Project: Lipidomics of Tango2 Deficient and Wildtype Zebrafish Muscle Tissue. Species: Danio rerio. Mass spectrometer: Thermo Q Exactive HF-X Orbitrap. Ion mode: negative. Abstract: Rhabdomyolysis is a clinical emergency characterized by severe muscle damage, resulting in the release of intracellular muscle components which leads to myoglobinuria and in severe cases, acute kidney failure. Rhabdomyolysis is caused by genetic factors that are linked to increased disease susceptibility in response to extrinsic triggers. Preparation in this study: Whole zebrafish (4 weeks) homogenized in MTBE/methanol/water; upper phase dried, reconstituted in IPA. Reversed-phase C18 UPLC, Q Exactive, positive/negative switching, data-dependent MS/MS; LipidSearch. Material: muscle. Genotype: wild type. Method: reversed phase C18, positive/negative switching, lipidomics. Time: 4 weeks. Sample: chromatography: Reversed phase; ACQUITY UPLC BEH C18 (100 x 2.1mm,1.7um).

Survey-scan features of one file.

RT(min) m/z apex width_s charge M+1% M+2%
4.23 456.1258 4.1e5 10 - - -
4.23 433.1193 4.1e5 20 - - -
4.23 554.1676 3.8e5 9 - - -
4.23 864.5203 3.0e5 27 - - -
4.25 271.2282 7.4e5 13 - - -
4.25 463.2097 5.7e5 13 - - -
4.25 218.9048 4.7e5 14 - - -
4.25 511.3052 4.4e5 10 - - -
4.25 411.0062 4.0e5 75 - - -
4.25 839.0892 3.4e5 20 - - -
4.25 327.3375 3.1e5 7 - - -
4.27 780.3403 3.0e6 10 1 63 63
4.27 512.1563 9.7e5 13 1 39 34
4.27 431.1215 9.6e5 24 - - -
4.27 453.1069 9.0e5 14 1 33 71
4.27 518.1619 7.9e5 11 - - -
4.27 464.3153 5.5e5 10 - - -
4.27 395.2209 5.3e5 10 - - -
4.27 677.4576 4.9e5 10 - - -
4.27 989.3944 4.7e5 10 - - -
4.27 301.6889 3.9e5 25 - - -
4.27 469.1228 3.6e5 9 - - -
4.27 441.2142 3.3e5 13 - - -
4.27 218.8900 3.3e5 16 - - -
4.27 297.1535 3.2e5 10 - - -
4.30 427.1591 3.6e6 10 1 34 -
4.30 283.2438 2.7e6 10 1 31 -
4.30 498.1044 2.5e6 11 1 27 59
4.30 486.0804 1.9e6 10 1 20 -
4.30 473.1247 1.3e6 7 - - -
4.30 218.8974 1.2e6 17 - - -
4.30 548.0875 1.1e6 13 - - -
4.30 471.1238 1.0e6 6 - - -
4.30 800.3990 8.7e5 9 1 40 -
4.30 470.1252 8.6e5 9 - - -
4.30 514.1683 8.6e5 11 1 31 -
4.30 623.4183 8.2e5 13 1 28 -
4.30 446.1330 7.3e5 10 - - -
4.30 467.1250 7.1e5 7 - - -
4.30 505.1142 6.9e5 11 - - -
4.30 790.3712 6.6e5 9 - - -
4.30 503.1147 6.2e5 7 - - -
4.30 475.1264 5.0e5 9 - - -
4.30 481.2032 5.0e5 14 - - -
4.30 373.2393 4.5e5 7 - - -
4.30 409.2632 4.1e5 9 - - -
4.30 661.4828 3.8e5 6 - - -
4.30 219.8919 3.8e5 17 - - -
4.30 1082.6365 3.5e5 6 - - -
4.30 521.0223 3.5e5 61 - - -
4.30 387.0251 3.2e5 46 - - -
4.30 855.0933 3.0e5 14 - - -
4.32 862.6110 1.1e6 30 1 42 -
4.32 437.3645 6.2e5 10 - - -
4.32 221.8888 5.2e5 7 - - -
4.32 502.1146 5.1e5 14 - - -
4.32 379.2474 4.5e5 10 - - -
4.32 457.1915 3.9e5 13 - - -
4.32 426.3027 3.7e5 9 - - -
4.32 492.3107 3.6e5 16 - - -
4.35 508.1335 4.3e5 13 - - -
4.35 474.1034 4.2e5 11 - - -
4.35 472.1063 3.8e5 11 - - -
4.37 218.9018 7.8e5 17 - - -
4.37 880.1465 6.2e5 10 - - -
4.37 756.3426 3.7e5 7 - - -
4.39 464.0756 2.4e6 10 1 30 106
4.39 403.1592 5.1e5 10 - - -
4.39 540.3685 3.7e5 21 - - -
4.39 864.5519 3.4e5 14 - - -
4.42 468.0695 8.1e5 10 - - -
4.42 1765.9549 3.7e5 11 - - -
4.42 455.3752 3.2e5 15 - - -
4.44 882.1448 5.8e5 11 1 55 -
4.44 480.3471 5.8e5 22 - - -
4.44 493.3581 5.7e5 19 - - -
4.47 381.3386 2.1e6 16 1 35 -
4.47 863.5564 5.4e5 30 - - -
4.47 388.0439 4.1e5 7 - - -
4.47 895.1367 3.5e5 7 - - -
4.49 765.5009 6.6e5 16 - - -
4.51 450.3000 1.7e6 25 1 29 -
4.51 595.3838 3.5e5 8 - - -
4.51 560.0424 3.4e5 39 - - -
4.54 367.0184 3.8e5 19 - - -
4.56 414.0600 1.6e6 10 1 14 71
4.56 566.1444 3.4e5 7 - - -
4.58 353.1434 8.9e5 11 1 22 -
4.58 568.1413 3.9e5 8 - - -
4.58 439.3801 3.8e5 15 - - -
4.58 534.1621 3.6e5 10 - - -
4.60 464.0755 6.4e6 11 1 18 82
4.60 468.0691 1.7e6 11 1 29 -
4.60 530.1675 1.2e6 10 1 36 68
4.60 474.1044 9.2e5 10 - - -
4.60 732.3416 5.3e5 8 - - -
4.60 419.2572 4.8e5 11 - - -
4.60 524.0868 4.5e5 8 - - -
4.60 418.0535 4.3e5 11 - - -
4.60 932.4457 3.9e5 14 - - -
4.60 301.6741 3.7e5 15 - - -
4.60 790.5037 3.4e5 10 - - -
4.63 863.5275 1.1e6 18 - - -
4.63 403.1590 8.3e5 10 - - -
4.63 476.1010 5.0e5 10 - - -
4.63 814.5262 4.8e5 10 - - -
4.63 253.2174 4.4e5 12 - - -
4.65 456.1325 6.4e6 14 1 27 -
4.65 462.0799 4.0e5 8 - - -
4.65 495.1093 3.6e5 23 - - -
4.67 533.2573 2.0e6 12 1 39 -
4.67 411.3489 1.4e6 15 1 30 -
4.67 487.1835 7.6e5 32 - - -
4.67 558.3352 4.6e5 10 - - -
4.67 384.1064 3.4e5 22 - - -
4.67 850.4800 3.2e5 15 - - -
4.67 453.3959 3.2e5 15 - - -
4.70 464.1644 8.6e5 11 - - -
4.70 236.9959 4.3e5 214 - - -
4.70 918.5566 3.3e5 16 - - -
4.72 490.1125 3.1e6 11 1 20 92
4.72 381.1067 3.0e6 14 1 18 -
4.72 494.1069 1.3e6 24 - - -
4.72 349.2426 1.2e6 12 - - -
4.72 474.1931 8.1e5 11 - - -
4.72 285.2439 7.7e5 11 - - -
4.72 862.6343 6.7e5 18 - - -
4.72 452.1401 6.2e5 12 - - -
4.72 823.0761 5.1e5 20 - - -
4.72 872.5431 4.3e5 20 - - -
4.72 466.1615 3.8e5 8 - - -
4.74 1314.8800 2.5e6 12 1 76 39
4.74 455.1390 2.1e6 14 - - -
4.74 458.1288 1.1e6 12 1 39 -
4.74 859.5043 1.0e6 18 1 57 -
4.74 218.8901 7.7e5 9 - - -
4.74 1465.9755 5.5e5 78 - - -
4.74 205.8397 3.7e5 74 - - -
4.74 876.4911 3.7e5 18 - - -
4.74 495.4065 3.2e5 16 - - -
4.74 839.5193 3.1e5 8 - - -
4.74 437.2681 3.1e5 24 - - -
4.76 329.2494 1.9e6 11 1 26 -
4.76 451.3803 9.2e5 23 1 38 -
4.76 849.4766 9.0e5 12 - - -
4.76 375.2582 3.5e5 9 - - -
4.78 490.0915 2.6e6 9 1 30 108
4.78 594.3791 1.8e6 12 1 35 -
4.78 534.3578 1.6e6 14 1 38 -
4.78 494.0856 6.5e5 9 - - -
4.78 309.2801 3.0e5 16 - - -
4.81 207.8367 6.0e5 23 - - -
4.81 746.4648 4.6e5 12 - - -
4.81 259.8163 3.4e5 33 - - -
4.83 895.1358 4.0e5 63 - - -
4.85 516.1281 4.6e6 23 1 23 -
4.85 520.1221 1.5e6 11 - - -
4.85 484.1446 1.4e6 23 1 28 -
4.85 500.2089 1.2e6 12 - - -
4.85 519.1283 9.7e5 23 - - -
4.85 500.1781 3.4e5 12 - - -
4.88 383.1036 1.6e6 12 - - -
4.88 490.1800 1.2e6 11 - - -
4.88 478.1558 1.0e6 12 - - -
4.88 371.0666 7.5e5 9 - - -
4.88 455.2110 6.3e5 9 1 34 -
4.88 395.3535 5.9e5 16 - - -
4.88 501.1773 4.1e5 18 - - -
4.88 438.2086 3.5e5 5 - - -
4.88 862.5651 3.3e5 10 - - -
4.90 461.1172 3.8e6 12 1 38 21
4.90 441.0788 1.8e6 11 - - -
4.90 443.0756 1.6e6 12 - - -
4.90 218.8940 1.5e6 31 - - -
4.90 337.2063 1.4e6 10 - - -
4.90 339.2005 1.3e6 20 1 22 -
4.90 605.1769 9.7e5 12 - - -
4.90 321.2112 9.6e5 11 - - -
4.90 533.1676 6.4e5 10 - - -
4.90 725.6442 6.1e5 23 - - -
4.90 425.2586 5.4e5 18 - - -
4.90 532.3250 5.4e5 11 - - -
4.90 297.1531 5.4e5 19 - - -
4.90 961.6317 4.8e5 7 - - -
4.90 899.4943 4.3e5 10 - - -
4.90 772.4816 4.1e5 10 - - -
4.90 525.3041 3.4e5 48 - - -
4.90 580.2362 3.2e5 10 - - -
4.90 582.2372 3.1e5 5 - - -
4.92 293.1800 4.1e6 12 1 17 -
4.92 309.1748 2.7e6 11 1 18 73
4.92 325.1851 2.3e6 18 1 19 -
4.92 473.2837 1.8e6 18 - - -
4.92 353.2012 1.7e6 19 1 17 -
4.92 425.1244 1.1e6 10 - - -
4.92 735.5845 1.1e6 30 1 50 34
4.92 381.2322 8.8e5 20 - - -
4.92 753.5009 7.1e5 19 - - -
4.92 607.1735 6.3e5 10 - - -
4.92 419.1254 6.1e5 10 - - -
4.92 398.1329 5.0e5 11 - - -
4.92 628.0438 4.9e5 51 - - -
4.92 715.6145 4.9e5 16 - - -
4.92 424.1250 4.7e5 11 - - -
4.92 485.2800 4.4e5 22 - - -
4.92 886.5656 4.2e5 15 - - -
4.92 385.1004 3.8e5 5 - - -
4.92 502.0839 3.7e5 10 - - -
4.92 457.1152 3.7e5 5 - - -
4.92 377.2733 3.6e5 7 - - -
4.92 540.0377 3.4e5 22 - - -
4.94 379.1593 3.4e6 10 1 21 -
4.94 283.2649 3.3e6 14 1 21 -
4.94 279.2336 3.0e6 12 1 19 -
4.94 397.2274 1.1e6 14 - - -
4.94 548.2994 9.2e5 12 - - -
4.94 450.1042 7.8e5 10 - - -
4.94 441.2534 7.7e5 20 - - -
4.94 584.1553 6.8e5 11 - - -
4.94 909.5202 6.2e5 14 1 69 -
4.94 466.1678 6.1e5 5 - - -
4.94 762.6033 5.9e5 22 1 75 -
4.94 500.0867 5.6e5 8 - - -
4.94 983.6136 5.5e5 8 - - -
4.94 619.2983 5.3e5 11 - - -
4.94 536.3735 5.2e5 10 - - -
4.94 370.2967 5.2e5 12 - - -
4.94 538.2697 5.1e5 10 - - -
4.94 846.0827 5.0e5 35 - - -
4.94 421.1233 4.5e5 5 - - -
4.94 780.5211 4.2e5 10 - - -
4.94 579.2284 4.1e5 11 - - -
4.94 415.2089 3.0e5 8 - - -
4.97 444.0692 2.6e6 12 1 20 -
4.97 651.3242 1.0e6 10 1 35 -
4.97 423.1238 6.9e5 10 - - -
4.97 422.1246 6.5e5 10 - - -
4.97 438.0799 5.9e5 11 - - -
4.97 452.1012 4.9e5 10 - - -
4.97 427.1259 4.9e5 8 - - -
4.97 470.1619 3.5e5 10 - - -
4.97 423.3850 3.2e5 18 - - -
4.97 1075.0801 3.1e5 12 - - -
4.99 548.1782 2.0e6 10 1 26 57
4.99 745.6120 1.1e6 21 1 73 -
4.99 862.5958 1.0e6 7 - - -
4.99 586.1521 7.0e5 10 - - -
4.99 381.1339 4.6e5 30 - - -
4.99 491.1875 4.3e5 16 - - -
5.01 795.5479 5.4e6 18 1 53 19
5.01 523.1722 1.8e6 11 1 32 93
5.01 506.3263 1.7e6 11 1 25 -
5.01 524.3007 1.1e6 38 - - -
5.01 779.5176 6.6e5 18 - - -
5.01 475.1479 3.7e5 8 - - -
5.04 487.1967 3.6e6 10 1 23 61
5.04 414.1662 2.4e6 11 1 23 63
5.04 527.1665 7.6e5 10 - - -
5.04 231.0639 5.3e5 50 - - -
5.04 411.1161 5.2e5 12 - - -
5.04 906.1917 3.4e5 24 - - -
5.04 418.1598 3.1e5 5 - - -
5.06 407.1223 5.0e6 22 1 21 61
5.06 518.1250 3.8e6 25 - - -
5.06 405.1262 3.3e5 19 - - -
5.08 508.1642 3.8e5 20 - - -
5.10 660.4531 8.6e5 15 1 40 -
5.10 506.1670 7.3e5 11 - - -
5.10 425.3645 5.4e5 12 - - -
5.10 242.1763 5.2e5 14 - - -
5.10 560.0427 3.6e5 69 - - -
5.10 821.5290 3.6e5 12 - - -
5.13 218.8878 5.6e5 14 - - -
5.13 765.5012 3.1e5 14 - - -
5.17 741.5004 3.0e6 17 1 60 14
5.17 201.8020 8.1e5 20 - - -
5.17 864.5310 3.5e5 38 - - -
5.20 1566.9724 3.2e5 10 - - -
5.22 329.2494 5.2e6 8 1 21 -
5.22 490.0915 3.8e6 10 1 30 106
5.22 494.0856 1.2e6 8 1 32 -
5.22 520.1015 6.5e5 8 - - -
5.24 355.2651 2.5e6 8 1 23 -
5.24 516.1074 2.0e6 8 1 31 98
5.24 218.8972 7.6e5 6 - - -
5.24 500.1201 4.5e5 8 - - -
5.24 501.0162 3.5e5 53 - - -
5.27 837.0926 3.7e5 63 - - -
5.27 526.1022 3.2e5 7 - - -
5.29 470.0847 1.0e6 10 1 32 -
5.29 825.4782 3.1e5 10 - - -
5.31 466.0911 3.7e6 10 1 23 91
5.31 305.2492 9.7e5 11 - - -
5.31 216.9835 7.3e5 6 - - -
5.31 405.1747 5.3e5 10 - - -
5.31 476.1198 3.9e5 8 - - -
5.31 804.4958 3.2e5 10 - - -
5.31 216.9892 3.2e5 38 - - -
5.34 494.3629 1.4e6 10 1 24 -
5.34 428.0754 1.0e6 11 - - -
5.34 430.0722 9.9e5 10 - - -
5.34 783.5489 9.5e5 16 1 38 -
5.34 554.3840 8.1e5 13 1 20 -
5.34 934.5863 6.9e5 13 1 44 -
5.34 367.1589 5.3e5 8 - - -
5.34 432.0692 3.2e5 13 - - -
5.36 843.5484 3.0e6 14 1 76 24
5.36 862.5873 8.1e5 20 - - -
5.36 428.3175 5.0e5 10 - - -
5.38 968.5917 9.3e5 13 1 40 -
5.38 504.1282 7.3e5 13 - - -
5.38 397.1187 6.7e5 14 - - -
5.38 522.3579 6.0e5 11 - - -
5.41 468.1512 1.8e6 13 1 28 56
5.41 888.5794 1.5e6 14 1 57 22
5.41 506.1248 8.0e5 11 - - -
5.41 218.8998 4.0e5 14 - - -
5.43 395.1223 1.1e6 13 - - -
5.43 803.4911 6.0e5 14 - - -
5.43 582.3795 4.7e5 10 - - -
5.43 481.4274 3.5e5 10 - - -
5.43 848.5351 3.4e5 8 - - -
5.45 874.5563 6.4e5 18 1 51 -
5.45 551.3308 3.9e5 8 - - -
5.45 669.0521 3.7e5 96 - - -
5.45 850.5655 3.4e5 34 - - -
5.45 1002.4484 3.2e5 11 - - -
5.50 934.4625 4.4e5 12 - - -
5.50 1765.9579 3.9e5 57 - - -
5.50 521.0219 3.0e5 49 - - -
5.52 878.5114 4.6e5 14 - - -
5.52 666.2353 3.2e5 7 - - -
5.55 864.5805 1.3e6 16 1 47 -
5.55 218.8890 1.1e6 10 - - -
5.55 861.5193 8.3e5 14 - - -
5.55 863.5524 7.6e5 25 - - -
5.55 851.4922 7.1e5 13 1 73 50
5.55 944.5901 6.7e5 16 1 47 -
5.55 577.3463 6.0e5 8 1 38 -
5.55 910.5840 5.3e5 24 1 63 -
5.55 846.5378 3.7e5 13 - - -
5.55 813.0734 3.3e5 21 - - -
5.57 946.5857 7.6e5 18 1 48 -
5.57 880.5384 5.0e5 16 1 70 -
5.57 775.5219 4.3e5 13 - - -
5.57 1075.0790 4.2e5 37 - - -
5.57 499.3652 3.9e5 17 - - -
5.57 806.5110 3.3e5 14 - - -
5.59 755.5163 3.4e6 23 1 52 19
5.59 779.4898 5.1e5 13 - - -
5.59 489.3054 4.9e5 10 - - -
5.59 906.1908 3.6e5 56 - - -
5.62 481.2031 6.2e5 11 - - -
5.64 207.1390 4.1e5 42 - - -
5.67 843.5486 2.7e6 14 1 70 -
5.67 466.3314 2.6e6 10 1 22 -
5.67 494.3264 1.3e6 11 1 25 -
5.67 463.2901 1.1e6 10 1 32 -
5.69 869.5627 5.9e5 10 1 60 -
5.71 492.1080 1.3e6 16 1 31 102
5.71 496.1019 1.0e6 10 1 33 45
5.71 394.3331 4.5e5 9 - - -
5.74 862.6132 1.1e6 30 - - -
5.74 299.2597 9.3e5 11 1 29 -
5.74 760.4798 5.2e5 11 - - -
5.74 331.2643 4.1e5 11 - - -
5.74 839.0911 3.0e5 30 - - -
5.79 901.5833 6.0e5 15 1 45 -
5.79 979.6158 5.6e5 20 - - -
5.81 819.5480 5.3e6 13 1 50 17
5.81 822.5340 4.6e5 20 - - -
5.83 856.5321 1.4e6 17 1 58 37
5.83 855.5222 9.0e5 14 - - -
5.83 218.8906 8.9e5 18 - - -
5.83 840.5419 3.5e5 18 - - -
5.83 861.0554 3.0e5 25 - - -
5.86 781.5320 4.5e6 17 1 52 15
5.86 994.6064 3.0e6 13 1 58 21
5.86 900.5773 1.4e6 13 - - -
5.86 978.6106 1.2e6 14 - - -
5.86 984.5774 5.8e5 15 1 66 70
5.86 982.6067 5.5e5 12 - - -
5.86 1134.2413 3.2e5 5 - - -
5.88 914.5947 6.7e6 13 1 60 19
5.88 960.6001 2.6e6 14 1 61 20
5.88 829.5050 2.3e6 13 1 62 16
5.88 1019.4064 4.9e5 5 - - -
5.88 786.4961 4.7e5 11 - - -
5.88 899.5743 3.6e5 8 - - -
5.88 235.9262 3.2e5 32 - - -
5.90 476.0865 9.2e5 8 - - -
5.90 594.3976 8.5e5 7 1 50 -
5.90 371.1538 5.9e5 10 - - -
5.90 1136.2434 4.2e5 5 - - -
5.90 365.2092 3.7e5 8 - - -
5.90 497.4223 3.6e5 18 - - -
5.92 423.3856 4.3e6 10 1 30 -
5.92 426.1046 2.3e6 8 - - -
5.92 428.1012 1.7e6 8 - - -
5.92 440.1564 1.6e6 10 - - -
